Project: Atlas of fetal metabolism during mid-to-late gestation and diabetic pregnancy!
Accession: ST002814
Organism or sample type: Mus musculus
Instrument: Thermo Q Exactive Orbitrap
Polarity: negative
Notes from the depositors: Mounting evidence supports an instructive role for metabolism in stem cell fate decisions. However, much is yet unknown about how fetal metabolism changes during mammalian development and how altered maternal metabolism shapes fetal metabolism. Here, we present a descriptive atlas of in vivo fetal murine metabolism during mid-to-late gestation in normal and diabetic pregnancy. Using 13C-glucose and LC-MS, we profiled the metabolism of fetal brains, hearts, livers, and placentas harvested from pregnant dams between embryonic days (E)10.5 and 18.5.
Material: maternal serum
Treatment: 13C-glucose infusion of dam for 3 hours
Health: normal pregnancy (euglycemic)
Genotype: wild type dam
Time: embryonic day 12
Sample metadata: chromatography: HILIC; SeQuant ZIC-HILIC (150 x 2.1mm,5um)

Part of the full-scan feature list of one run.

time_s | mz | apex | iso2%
449 | 372.1187 | 2.2e5 | -
449 | 83.0122 | 1.6e5 | -
449 | 492.1173 | 1.5e5 | -
449 | 145.0651 | 1.5e5 | -
449 | 100.0289 | 1.3e5 | -
449 | 202.0709 | 1.2e5 | -
449 | 521.0303 | 1.1e5 | -
449 | 272.9985 | 9.6e4 | -
449 | 141.0152 | 9.5e4 | -
449 | 493.1211 | 9.4e4 | -
449 | 166.0606 | 8.1e4 | -
449 | 494.1238 | 6.5e4 | -
449 | 163.9981 | 5.3e4 | -
449 | 97.0278 | 5.0e4 | -
452 | 270.0754 | 4.6e5 | -
452 | 335.0936 | 3.3e5 | -
452 | 379.1438 | 2.8e5 | -
452 | 173.0439 | 2.5e5 | -
452 | 123.9973 | 2.5e5 | -
452 | 549.1726 | 2.3e5 | -
452 | 376.1334 | 2.0e5 | -
452 | 526.1161 | 1.9e5 | -
452 | 382.0465 | 1.8e5 | -
452 | 555.1927 | 1.5e5 | -
452 | 286.9766 | 1.5e5 | -
452 | 546.1692 | 1.1e5 | -
452 | 498.1379 | 1.1e5 | -
452 | 125.0338 | 1.0e5 | -
452 | 179.0797 | 8.1e4 | -
452 | 99.0071 | 7.1e4 | -
452 | 288.0744 | 6.7e4 | -
452 | 221.9828 | 6.4e4 | -
452 | 248.0704 | 5.9e4 | -
452 | 304.1238 | 5.4e4 | -
452 | 225.0602 | 5.2e4 | -
452 | 101.0336 | 4.1e4 | -
454 | 145.0140 | 4.7e5 | -
454 | 188.1024 | 4.6e5 | -
454 | 547.1657 | 4.1e5 | -
454 | 313.1111 | 4.0e5 | -
454 | 146.0576 | 3.5e5 | -
454 | 145.0543 | 3.3e5 | -
454 | 553.1859 | 3.1e5 | -
454 | 548.1692 | 2.8e5 | -
454 | 361.0907 | 2.6e5 | -
454 | 242.0504 | 2.5e5 | -
454 | 145.1059 | 2.4e5 | -
454 | 550.1758 | 2.1e5 | -
454 | 242.0964 | 2.1e5 | -
454 | 416.1390 | 2.1e5 | -
454 | 124.0162 | 2.1e5 | -
454 | 167.0421 | 1.7e5 | -
454 | 145.0490 | 1.6e5 | -
454 | 356.1479 | 1.6e5 | -
454 | 253.0552 | 1.6e5 | -
454 | 191.0547 | 1.5e5 | -
454 | 551.1791 | 1.5e5 | -
454 | 113.0339 | 1.5e5 | -
454 | 96.9761 | 1.5e5 | -
454 | 552.1861 | 1.4e5 | -
454 | 145.0678 | 1.4e5 | -
454 | 317.1284 | 1.4e5 | -
454 | 297.9712 | 1.2e5 | -
454 | 559.2060 | 1.2e5 | -
454 | 275.0452 | 1.1e5 | -
454 | 145.0843 | 1.1e5 | -
454 | 417.1859 | 1.1e5 | -
454 | 391.1011 | 8.6e4 | -
454 | 299.0966 | 7.4e4 | -
454 | 175.0596 | 6.2e4 | -
454 | 273.0274 | 5.7e4 | -
454 | 98.0231 | 5.3e4 | -
454 | 159.0282 | 4.9e4 | -
454 | 93.0161 | 4.7e4 | -
454 | 184.9323 | 4.5e4 | -
458 | 237.0479 | 3.7e5 | -
458 | 389.1185 | 3.5e5 | -
458 | 340.0802 | 3.3e5 | -
458 | 382.1022 | 2.8e5 | -
458 | 272.1071 | 2.7e5 | -
458 | 312.0925 | 2.3e5 | -
458 | 170.9953 | 2.3e5 | -
458 | 103.9973 | 2.1e5 | -
458 | 145.0808 | 1.8e5 | -
458 | 267.0711 | 1.5e5 | -
458 | 293.0978 | 1.5e5 | -
458 | 422.1591 | 1.5e5 | -
458 | 249.0537 | 1.2e5 | -
458 | 114.0180 | 9.6e4 | -
458 | 371.0812 | 9.4e4 | -
458 | 239.0863 | 8.2e4 | -
458 | 182.9541 | 8.0e4 | -
458 | 195.0810 | 6.6e4 | -
458 | 218.0655 | 5.2e4 | -
461 | 171.0759 | 2.6e5 | -
461 | 168.0229 | 2.1e5 | -
461 | 144.0047 | 2.1e5 | -
461 | 273.0063 | 2.0e5 | -
461 | 444.1701 | 1.8e5 | -
461 | 324.0920 | 1.7e5 | -
461 | 216.0634 | 1.5e5 | -
461 | 217.0813 | 1.5e5 | -
461 | 264.1078 | 1.2e5 | -
461 | 183.0284 | 1.2e5 | -
461 | 182.9710 | 8.7e4 | -
461 | 199.0361 | 8.0e4 | -
461 | 122.0010 | 4.6e4 | -
461 | 111.0072 | 4.2e4 | -
464 | 475.0970 | 4.1e5 | -
464 | 107.0283 | 3.2e5 | -
464 | 155.0444 | 2.9e5 | -
464 | 512.1009 | 2.1e5 | -
467 | 515.1112 | 4.1e5 | -
467 | 130.9992 | 3.8e5 | -
467 | 578.1479 | 2.6e5 | -
467 | 454.0428 | 2.5e5 | -
467 | 344.0039 | 2.1e5 | -
467 | 875.1388 | 1.5e5 | -
470 | 896.9000 | 4.7e5 | -
470 | 164.0236 | 3.4e5 | -
470 | 597.5972 | 2.0e5 | -
470 | 182.8963 | 1.0e5 | -
473 | 725.0582 | 4.7e5 | -
473 | 616.0945 | 4.7e5 | -
473 | 164.0640 | 4.6e5 | -
473 | 164.0191 | 4.6e5 | -
473 | 163.9992 | 3.6e5 | -
473 | 291.0501 | 3.5e5 | -
473 | 163.9950 | 2.8e5 | -
473 | 284.0316 | 2.8e5 | -
473 | 71.4546 | 2.2e5 | -
473 | 244.0001 | 1.9e5 | -
473 | 90.9697 | 1.9e5 | -
473 | 272.0316 | 1.2e5 | -
473 | 77.2961 | 8.6e4 | -
476 | 434.0707 | 4.8e5 | -
476 | 273.0721 | 3.8e5 | -
476 | 168.0048 | 3.7e5 | -
476 | 291.1141 | 3.6e5 | -
476 | 291.1088 | 3.5e5 | -
476 | 156.0435 | 3.4e5 | -
476 | 476.0812 | 3.2e5 | -
476 | 291.0454 | 2.9e5 | -
476 | 311.0181 | 2.7e5 | -
476 | 123.0414 | 2.5e5 | -
476 | 826.0789 | 2.1e5 | -
476 | 73.2294 | 1.8e5 | -
476 | 175.0233 | 1.6e5 | -
476 | 981.1124 | 1.6e5 | -
476 | 80.1183 | 1.6e5 | -
476 | 214.0471 | 1.3e5 | -
476 | 292.0343 | 1.2e5 | -
476 | 125.9848 | 1.1e5 | -
476 | 82.5082 | 8.3e4 | -
476 | 143.0807 | 8.1e4 | -
476 | 86.0222 | 6.6e4 | -
479 | 583.1712 | 4.3e5 | -
479 | 827.0788 | 3.1e5 | -
479 | 156.0266 | 2.3e5 | -
479 | 313.1190 | 2.3e5 | -
479 | 647.0822 | 2.3e5 | -
479 | 321.0403 | 2.1e5 | -
479 | 809.1036 | 2.0e5 | -
479 | 312.9781 | 1.9e5 | -
479 | 183.9903 | 1.5e5 | -
479 | 155.9950 | 1.2e5 | -
479 | 102.0180 | 1.2e5 | -
479 | 167.9592 | 1.0e5 | -
479 | 156.0484 | 8.5e4 | -
479 | 157.0960 | 8.4e4 | -
482 | 247.0923 | 4.8e5 | -
482 | 247.0161 | 4.5e5 | -
482 | 335.0333 | 3.7e5 | -
482 | 957.1462 | 3.0e5 | 79
482 | 78.2630 | 3.0e5 | -
482 | 811.1010 | 2.7e5 | -
482 | 605.1402 | 2.3e5 | -
482 | 800.6168 | 1.6e5 | -
482 | 253.0301 | 1.3e5 | -
482 | 182.9879 | 1.3e5 | -
482 | 256.0537 | 1.3e5 | -
482 | 268.0538 | 1.2e5 | -
482 | 145.5381 | 1.0e5 | -
482 | 187.0706 | 9.8e4 | -
482 | 239.1388 | 9.0e4 | -
482 | 203.1022 | 8.8e4 | -
482 | 314.9856 | 7.3e4 | -
485 | 635.0986 | 4.5e5 | -
485 | 156.0142 | 3.3e5 | -
485 | 156.0019 | 2.6e5 | -
485 | 369.0592 | 2.5e5 | -
485 | 627.6105 | 2.4e5 | -
485 | 242.9955 | 2.3e5 | -
485 | 74.0299 | 2.1e5 | -
485 | 351.0489 | 1.4e5 | -
485 | 470.5816 | 1.4e5 | -
485 | 182.9904 | 1.4e5 | -
485 | 212.0637 | 1.3e5 | -
485 | 74.0061 | 1.1e5 | -
485 | 159.1121 | 7.5e4 | -
